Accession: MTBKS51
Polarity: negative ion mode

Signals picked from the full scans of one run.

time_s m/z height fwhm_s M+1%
43 859.839 8.7e1 3 -
43 974.822 6.9e1 3 66
43 651.842 6.6e1 3 -
43 516.897 1.1e3 4 53
43 532.876 9.7e2 4 38
43 500.921 7.3e2 4 -
43 548.855 5.1e2 4 23
43 386.943 4.9e2 3 -
43 501.923 4.8e2 4 -
43 630.881 4.6e2 4 -
43 760.838 4.6e2 4 60
43 289.943 3.1e2 6 -
43 890.796 3.1e2 4 73
43 631.883 3.1e2 4 -
43 388.941 2.9e2 3 31
43 290.941 2.9e2 6 -
43 744.860 2.1e2 4 -
43 1004.777 2.0e2 4 81
43 520.896 2.0e2 4 -
43 1022.756 1.8e2 3 -
43 634.867 1.7e2 3 -
43 745.864 1.7e2 3 -
43 616.901 1.6e2 3 58
43 990.798 1.6e2 3 71
43 1136.742 1.6e2 3 -
43 860.841 1.4e2 3 56
43 1118.762 1.2e2 3 -
43 1266.691 1.2e2 4 -
43 405.916 1.2e2 3 -
43 1135.746 1.1e2 3 -
43 1264.707 1.1e2 3 -
43 564.832 1.1e2 4 -
43 244.957 1.1e2 4 -
43 1248.721 1.1e2 3 -
43 1137.731 1.0e2 3 95
43 1380.669 9.0e1 3 -
43 276.961 8.6e1 4 -
43 730.873 8.3e1 2 -
43 1123.759 6.8e1 3 -
43 1394.657 6.6e1 3 91
44 288.935 1.3e3 4 -
44 402.918 1.1e3 4 40
44 174.957 7.4e2 6 -
44 418.897 7.4e2 5 24
44 304.917 6.5e2 5 10
44 274.962 6.4e2 5 -
44 273.965 6.2e2 5 -
44 646.858 6.1e2 4 50
44 502.920 5.6e2 4 42
44 662.834 4.5e2 4 44
44 776.814 4.4e2 4 57
44 114.989 3.9e2 7 -
44 632.879 3.7e2 3 55
44 792.791 2.9e2 3 50
44 906.774 2.6e2 4 58
44 434.876 2.2e2 4 -
44 874.816 2.1e2 3 -
44 678.812 2.0e2 4 32
44 763.824 2.0e2 4 77
44 747.852 1.8e2 3 -
44 1120.762 1.5e2 3 -
44 614.901 1.4e2 3 -
44 146.963 1.4e2 7 -
44 1021.758 1.4e2 3 -
44 877.812 1.4e2 3 -
44 1036.734 1.4e2 3 -
44 650.850 1.2e2 3 -
44 988.799 1.2e2 3 -
44 1150.716 1.2e2 2 70
44 1250.717 1.2e2 3 92
44 780.806 1.1e2 4 -
44 572.856 1.0e2 3 -
44 1119.748 9.3e1 3 -
44 115.992 9.1e1 5 -
44 1038.732 8.8e1 3 59
44 1265.691 8.2e1 3 -
44 1282.681 7.9e1 3 -
44 406.916 7.9e1 3 -
44 228.971 7.5e1 4 -
44 924.748 7.3e1 3 47
44 1363.710 7.2e1 2 117
44 118.969 6.8e1 5 -
44 536.871 1.2e2 3 -
44 1121.749 1.2e2 3 -
44 1052.730 6.7e1 3 -
45 116.989 7.8e1 6 -
46 824.737 6.7e1 3 -
46 158.978 1.2e3 6 -
46 245.067 2.7e2 2 -
46 159.983 2.6e2 6 -
46 160.981 2.5e2 6 -
47 242.942 1.1e3 2 -
47 326.905 9.6e2 2 22
47 410.866 7.9e2 2 17
47 258.922 3.8e2 2 -
47 426.844 3.5e2 2 -
47 342.882 3.1e2 2 -
47 578.788 2.2e2 2 -
47 678.727 2.1e2 2 -
47 832.665 1.3e2 2 -
47 800.652 5.4e2 2 -
47 215.048 1.6e2 3 -
47 466.929 9.9e1 2 -
48 806.613 1.1e3 2 -
48 380.846 1.0e3 3 -
48 548.769 8.4e2 3 -
48 464.807 8.1e2 3 -
48 890.573 7.6e2 2 -
48 632.729 6.8e2 3 -
48 638.686 6.6e2 2 -
48 722.649 6.2e2 2 -
48 716.690 6.0e2 3 -
48 212.924 5.3e2 3 -
48 976.538 4.5e2 2 -
48 550.767 4.1e2 3 -
48 802.653 3.9e2 2 -
48 634.729 3.8e2 3 -
48 718.692 3.7e2 3 -
48 466.807 3.4e2 3 -
48 382.847 3.3e2 3 -
48 968.579 3.0e2 2 -
48 131.085 1.9e2 5 -
48 1229.431 8.2e1 4 -
48 1305.431 8.1e1 2 -
48 128.960 2.8e3 4 -
48 296.885 1.4e3 3 -
48 302.843 5.6e2 2 -
48 386.805 5.1e2 2 -
48 218.881 4.2e2 2 -
48 298.886 3.8e2 3 -
48 130.962 3.1e2 3 -
48 112.989 1.3e2 3 -
48 214.924 9.2e1 2 -
48 1289.454 6.6e1 4 -
49 790.631 2.5e2 2 -
49 333.061 1.8e2 4 -
49 187.999 6.7e2 2 -
49 257.072 1.7e2 2 -
50 131.048 5.9e2 2 -
50 108.905 4.1e2 2 -
50 173.107 3.7e2 2 -
50 127.053 2.5e2 2 -
50 128.038 1.0e2 5 -
51 162.940 3.3e3 2 -
51 164.941 3.8e2 2 -
51 465.798 5.8e2 2 -
51 566.747 2.6e2 2 -
51 538.728 2.5e2 2 -
51 639.679 2.4e2 2 -
51 263.899 2.0e2 3 -
51 366.845 1.7e2 2 -
51 437.778 8.8e1 2 -
52 703.958 8.2e1 4 -
52 107.996 7.4e1 5 -
54 603.006 1.3e2 5 -
54 261.077 8.7e1 6 -
55 318.745 6.7e1 3 -
55 316.745 1.5e2 3 -
56 565.050 4.7e2 16 -
56 262.062 2.8e2 2 -
56 606.074 1.5e2 5 -
56 232.892 6.7e1 7 -
56 404.108 5.6e2 4 -
56 677.064 2.9e2 2 -
56 819.141 2.8e2 3 -
56 1161.276 2.2e2 2 44
57 791.039 4.8e3 3 27
57 718.154 3.0e3 2 29
57 753.084 1.1e3 2 -
57 476.992 9.7e2 4 -
57 341.110 7.9e2 3 15
57 511.965 7.6e2 6 -
57 439.085 7.4e2 3 -
57 799.073 5.4e2 2 32
57 474.009 4.6e2 2 -
57 456.000 4.1e2 2 -
57 755.082 2.9e2 2 -
57 781.207 1.9e2 2 -
57 449.976 1.8e2 4 -
57 513.963 1.8e2 6 -
57 856.185 1.6e2 2 -
57 673.127 1.4e2 2 -
57 179.058 1.2e2 4 -
57 1236.159 9.6e1 3 -
57 1269.096 9.0e1 2 -
57 771.075 8.2e1 3 -
57 851.053 6.7e1 4 -
57 837.028 8.5e2 2 34
57 423.037 4.8e2 3 -
57 424.030 4.7e2 2 -
57 1206.044 3.9e2 2 48
57 1039.151 2.6e2 2 45
57 436.048 1.7e2 3 -
57 1252.045 1.3e2 2 -
57 337.082 1.3e2 2 -
57 590.029 1.1e2 3 -
57 557.958 9.6e1 4 -
57 259.022 8.4e1 6 -
57 643.171 7.6e1 3 -
58 175.027 3.0e2 5 -
58 926.971 2.7e2 4 28
58 540.057 2.3e2 4 -
58 478.994 1.9e2 5 -
58 115.005 1.4e2 7 -
58 893.017 1.2e2 5 -
58 992.981 8.7e1 6 -
58 1307.040 6.8e1 2 -
59 678.910 7.9e1 4 -
60 133.016 7.9e1 11 -
60 650.880 6.6e1 6 -
62 647.889 9.3e1 3 -
63 602.998 7.9e1 3 -
63 566.051 9.1e1 10 -
65 379.040 6.5e1 8 -
66 379.046 7.5e1 4 -
76 565.056 1.3e2 3 -
78 424.028 6.4e2 3 13
78 423.034 5.6e2 3 -
78 557.960 6.5e1 4 -
79 565.048 1.1e2 14 -
81 337.080 2.1e2 5 -
87 344.036 2.7e2 10 21
87 705.034 7.3e1 8 -
88 651.118 1.5e2 7 28
88 338.068 9.6e1 6 -
88 306.076 1.1e3 8 -
88 272.091 3.2e2 8 -
88 666.074 3.0e2 6 64
88 288.070 1.1e2 8 -
88 637.123 9.9e1 6 -
88 128.037 9.5e1 9 10
88 210.092 9.5e1 9 -
88 179.049 7.3e1 8 -
89 358.992 2.8e2 10 -
89 359.999 2.1e2 10 -
89 307.086 2.0e2 6 -
89 143.048 1.1e2 8 -
89 308.078 9.2e1 4 -
89 160.009 6.6e1 9 -
89 254.081 1.8e2 8 -
93 540.056 3.7e2 6 18
100 436.044 1.8e2 9 23
104 358.032 8.4e1 7 -
112 763.223 1.0e2 4 31
114 611.145 2.4e2 4 28
115 513.147 1.3e2 5 23
116 1241.394 6.7e1 3 -
118 515.162 1.6e2 2 -
118 763.211 9.5e1 5 -
119 645.198 9.0e1 5 -
121 647.205 1.8e2 3 -
123 685.185 1.1e2 4 -
139 536.113 8.6e2 4 27
139 590.035 8.3e1 3 -
139 589.027 8.2e1 3 -
142 538.130 3.1e2 3 20
144 464.074 2.0e2 3 -
144 481.059 1.2e2 3 22
145 224.059 1.4e2 4 -
146 208.064 9.5e1 3 -
148 303.075 1.8e2 3 -
155 406.027 1.8e3 4 -
155 408.034 4.0e2 3 -
155 407.038 3.8e2 4 -
156 422.027 4.6e2 4 16
156 463.053 1.6e2 3 -
156 479.043 1.0e2 3 -
159 382.103 1.1e2 2 -
161 374.061 2.4e2 3 15
161 322.097 1.3e2 3 -
163 218.104 6.8e1 2 -
164 727.199 8.6e1 3 -
170 404.008 8.1e1 3 -
173 478.087 1.7e3 3 20
178 727.195 3.9e2 3 28
188 420.048 6.2e2 3 22
189 436.044 3.8e2 3 -
189 508.102 2.1e2 3 -
189 438.038 6.5e1 3 -
190 323.134 9.9e2 3 -
190 324.142 1.9e2 3 -
193 285.061 8.5e2 3 -
193 286.073 1.5e2 2 -
193 429.988 7.9e1 2 -
193 161.085 6.6e1 3 -
198 713.233 7.2e1 3 44
199 551.183 4.4e2 4 40
203 985.221 5.7e2 3 44
203 591.025 4.3e2 3 32
203 1038.134 4.0e2 3 52
203 1009.192 1.5e2 3 -
203 371.102 1.1e2 3 -
203 1023.174 9.2e1 3 -
203 1030.284 8.4e1 3 -
203 562.076 7.1e1 3 -
204 493.093 3.9e3 2 -
204 494.103 3.5e3 3 15
204 492.777 1.4e3 2 -
204 492.633 1.1e3 2 -
204 428.109 5.5e2 3 20
204 940.165 4.8e2 3 46
204 572.064 2.8e2 3 -
204 642.986 7.8e1 3 -
204 493.688 7.0e1 2 -
204 993.077 3.0e2 3 -
204 994.093 1.5e2 3 -
204 860.207 1.4e2 3 -
204 962.152 1.1e2 3 40
204 996.090 8.9e1 3 -
204 943.181 7.6e1 3 -
204 978.134 7.1e1 3 -
205 447.561 7.2e2 3 -
205 447.694 4.8e2 3 -
205 896.118 1.2e2 2 -
205 448.055 2.5e3 3 -
205 815.164 3.0e2 3 42
205 479.051 2.9e2 3 22
205 948.031 2.6e2 3 45
205 463.058 1.3e2 5 -
205 917.100 1.2e2 3 -
205 919.083 9.3e1 3 39
205 448.393 8.3e1 3 -
206 545.978 2.0e2 4 -
206 223.065 3.1e2 4 14
206 537.202 1.5e2 3 31
206 385.118 1.3e2 3 -
212 388.078 2.8e2 3 21
213 446.120 1.1e2 3 -
214 755.209 2.2e2 3 37
214 408.133 1.0e2 3 -
221 371.105 6.8e1 3 -
221 521.212 1.4e2 4 -
223 508.101 1.9e2 3 -
224 1133.319 1.0e2 4 62
225 739.211 2.3e3 3 38
225 771.202 5.9e2 3 40
225 838.139 1.4e2 2 75
225 223.067 8.6e1 4 -
225 1085.311 1.0e2 3 -
226 444.005 1.1e2 2 34
228 365.150 7.0e1 2 -
229 450.061 7.9e1 3 29
230 206.059 2.3e2 4 -
230 552.185 1.1e2 5 25
230 221.083 7.5e1 4 -
230 386.118 1.5e3 4 -
230 824.151 9.2e2 3 49
230 247.064 5.7e2 3 19
230 530.040 5.5e2 4 -
230 1210.281 5.1e2 3 88
230 871.164 4.2e2 3 48
230 325.098 1.9e2 3 -
230 224.068 1.8e2 3 -
230 385.591 1.3e2 3 -
230 822.153 7.0e1 3 -
231 205.048 1.3e3 4 -
231 223.061 1.1e3 4 -
231 387.130 4.1e2 4 18
231 531.046 3.4e2 5 28
231 190.028 3.3e2 5 -
231 771.227 2.6e2 3 45
231 265.076 2.2e2 3 -
231 164.050 2.1e2 4 12
231 769.221 1.4e2 3 37
231 870.164 1.0e2 3 -
231 295.087 9.6e1 3 -
231 860.130 7.5e1 2 -
231 551.181 3.6e2 4 -
231 528.042 6.9e1 4 -
232 581.188 8.6e1 4 -
233 431.196 2.0e2 3 -
233 593.152 1.5e2 4 30
234 231.065 1.1e3 2 -
234 232.078 2.4e2 3 -
234 233.073 1.3e2 3 -
236 575.978 1.3e2 5 -
236 478.068 1.0e3 3 -
236 479.066 6.7e2 3 -
236 481.064 4.6e2 5 22
237 506.123 5.0e2 3 -
237 509.058 2.2e2 4 -
237 1029.257 9.3e1 3 -
237 525.055 7.7e1 3 -
237 389.127 4.9e2 3 -
237 551.180 3.0e2 3 31
237 508.114 1.1e2 4 -
237 650.094 1.1e2 3 -
237 195.069 7.6e1 3 -
239 205.054 3.0e2 4 19
239 223.065 2.6e2 4 12
239 484.031 2.0e2 3 -
239 808.115 1.3e2 4 58
239 247.065 1.1e2 4 20
239 755.204 2.9e3 3 36
239 386.124 2.9e2 4 26
239 609.150 2.0e2 3 -
239 855.133 8.7e1 2 -
239 854.138 8.5e1 3 -
240 519.188 1.8e2 3 -
240 681.240 1.7e2 3 -
